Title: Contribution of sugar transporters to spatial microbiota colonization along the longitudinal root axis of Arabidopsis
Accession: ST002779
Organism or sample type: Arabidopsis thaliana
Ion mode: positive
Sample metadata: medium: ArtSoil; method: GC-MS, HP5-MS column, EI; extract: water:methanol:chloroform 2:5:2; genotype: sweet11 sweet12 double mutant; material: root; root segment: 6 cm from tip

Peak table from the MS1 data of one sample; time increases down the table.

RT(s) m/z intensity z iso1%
558 101.1 1.3e4 - -
558 116.0 1.2e4 - -
558 119.0 4.8e3 1 17
558 118.0 3.1e3 - -
558 145.0 2.3e3 - -
558 219.1 2.2e3 1 25
558 89.0 2.2e3 - -
559 222.0 2.3e3 - -
560 184.0 1.8e4 1 12
560 86.0 3.0e3 - -
560 285.1 6.4e3 1 32
560 174.1 3.5e3 - -
561 113.0 3.1e3 - -
561 241.1 1.0e4 1 21
561 256.1 5.8e3 - -
561 99.0 5.2e3 - -
561 255.0 4.6e3 - -
563 245.0 1.7e4 1 23
563 143.0 2.7e3 - -
565 103.0 5.6e3 - -
567 269.0 2.0e3 1 25
567 281.0 1.2e4 1 26
567 355.1 9.3e3 1 36
567 267.0 9.3e3 - -
567 443.2 8.1e3 - -
567 444.1 4.0e3 - -
567 268.0 3.1e3 - -
568 445.1 2.8e3 1 29
568 217.1 4.6e3 1 24
570 207.1 4.6e3 - -
570 187.0 3.5e3 1 19
570 61.0 2.9e3 - -
570 105.0 2.6e3 - -
571 171.1 4.8e3 - -
571 119.0 3.5e3 - -
571 159.0 3.1e3 - -
571 143.1 3.1e3 - -
571 185.1 2.6e3 - -
571 101.0 2.2e3 - -
571 70.1 1.4e4 - -
571 96.1 1.3e4 - -
571 81.1 9.1e3 - -
571 67.0 8.3e3 - -
571 86.1 4.6e3 - -
571 141.1 2.1e3 - -
571 153.1 2.1e3 - -
571 110.1 1.5e4 - -
571 95.1 1.3e4 - -
571 82.1 1.2e4 - -
571 157.1 6.7e3 1 14
571 68.1 3.2e3 - -
572 155.1 2.1e3 - -
573 256.1 3.5e3 - -
573 241.1 1.3e4 1 23
576 65.0 5.4e3 - -
576 90.0 3.4e3 - -
576 208.1 1.4e4 1 20
576 89.0 5.4e3 - -
576 118.0 5.2e3 - -
576 135.0 4.1e3 - -
576 96.6 3.7e3 - -
576 61.0 2.7e3 - -
576 128.0 2.1e3 - -
576 131.0 1.5e4 - -
576 132.0 1.4e4 - -
576 101.0 1.3e4 - -
576 190.1 1.2e4 - -
576 103.0 1.2e4 1 15
576 115.0 9.7e3 - -
576 72.1 8.8e3 - -
576 163.1 6.9e3 1 18
576 174.0 6.9e3 - -
576 191.0 6.3e3 - -
576 146.1 5.6e3 - -
576 102.0 5.4e3 - -
576 172.0 5.4e3 - -
576 70.0 4.2e3 - -
576 71.1 4.1e3 - -
576 144.0 4.1e3 - -
576 86.0 3.5e3 - -
576 88.0 3.1e3 - -
576 96.1 2.9e3 - -
576 222.1 2.8e3 - -
576 175.0 2.6e3 - -
576 192.0 2.5e3 - -
576 87.0 2.5e3 - -
576 202.0 2.2e3 - -
576 159.0 2.2e3 - -
576 143.0 2.1e3 - -
576 113.1 2.1e3 - -
576 117.0 1.8e4 - -
576 114.1 1.5e4 - -
576 217.1 8.9e3 - -
576 85.1 5.1e3 - -
576 173.1 3.4e3 - -
576 158.0 3.1e3 - -
576 129.0 2.4e3 - -
577 99.1 2.4e3 - -
577 185.0 2.1e3 - -
579 230.1 3.5e3 1 24
579 221.0 3.2e3 - -
579 281.0 2.1e3 - -
579 84.0 2.0e3 - -
579 215.1 2.6e3 - -
583 179.0 2.0e3 - -
583 202.0 2.4e3 - -
585 111.0 5.1e3 1 14
585 157.0 5.5e3 1 13
585 128.0 3.8e3 - -
585 115.0 3.6e3 - -
585 129.0 2.2e3 - -
585 102.0 2.9e3 - -
585 87.0 2.4e3 - -
586 247.1 6.8e3 1 22
586 101.0 4.9e3 - -
586 217.0 3.4e3 - -
586 262.0 2.3e3 - -
586 116.0 3.8e3 - -
586 117.0 4.7e3 - -
587 198.0 2.1e3 - -
587 93.0 2.2e3 - -
588 136.1 2.3e3 - -
588 95.0 2.0e3 - -
588 240.0 6.8e3 1 23
589 221.1 5.7e3 - -
589 281.0 3.1e3 1 32
589 306.1 1.2e4 1 31
589 234.1 8.1e3 1 23
589 143.1 7.6e3 - -
589 233.1 5.1e3 - -
589 116.0 4.7e3 - -
589 245.1 2.5e3 1 28
590 145.1 9.9e3 - -
590 111.1 4.9e3 - -
593 171.0 3.0e3 - -
594 115.0 6.1e3 - -
594 116.1 3.4e3 - -
594 156.0 2.8e3 - -
594 132.0 1.5e4 - -
594 204.1 1.2e4 - -
594 114.1 1.1e4 - -
594 230.1 8.4e3 - -
594 191.1 8.3e3 1 23
594 186.0 5.4e3 - -
594 146.1 5.0e3 - -
594 172.0 4.9e3 - -
594 159.1 4.8e3 - -
594 174.0 4.5e3 - -
594 160.0 4.4e3 - -
594 231.1 4.3e3 - -
594 216.1 3.7e3 - -
594 205.0 3.7e3 - -
594 158.0 3.4e3 - -
594 188.1 3.3e3 - -
594 163.0 3.1e3 1 17
594 248.1 3.0e3 - -
594 144.0 2.8e3 - -
594 276.1 2.5e3 - -
594 176.0 2.4e3 - -
594 189.0 2.4e3 - -
594 61.0 2.3e3 - -
594 168.1 2.3e3 - -
594 84.1 1.7e4 - -
595 127.1 1.8e4 - -
595 198.2 1.7e4 1 24
595 113.1 1.6e4 - -
595 98.1 1.5e4 - -
595 112.1 1.2e4 - -
595 126.1 1.1e4 - -
595 83.1 1.1e4 - -
595 141.1 9.9e3 - -
595 97.1 9.8e3 - -
595 140.1 7.7e3 - -
595 155.2 7.0e3 - -
595 154.1 5.8e3 - -
595 169.1 4.5e3 - -
595 82.1 4.2e3 - -
595 111.1 3.3e3 - -
595 96.0 3.1e3 - -
595 67.0 3.1e3 - -
595 157.0 2.9e3 - -
595 68.1 2.3e3 - -
595 228.1 6.2e3 1 22
595 89.0 4.0e3 - -
595 173.0 2.8e3 - -
596 142.0 4.0e3 - -
597 174.1 3.8e3 - -
597 233.1 2.4e3 1 24
599 337.1 4.2e3 1 32
599 181.0 3.1e3 - -
599 156.0 2.8e3 - -
599 153.0 2.6e3 - -
599 207.0 4.6e3 1 20
600 355.1 1.6e4 1 37
600 267.0 1.5e4 1 26
600 191.1 8.3e3 1 22
600 443.2 7.3e3 - -
600 261.1 5.9e3 - -
600 444.2 3.8e3 - -
600 205.0 2.6e3 - -
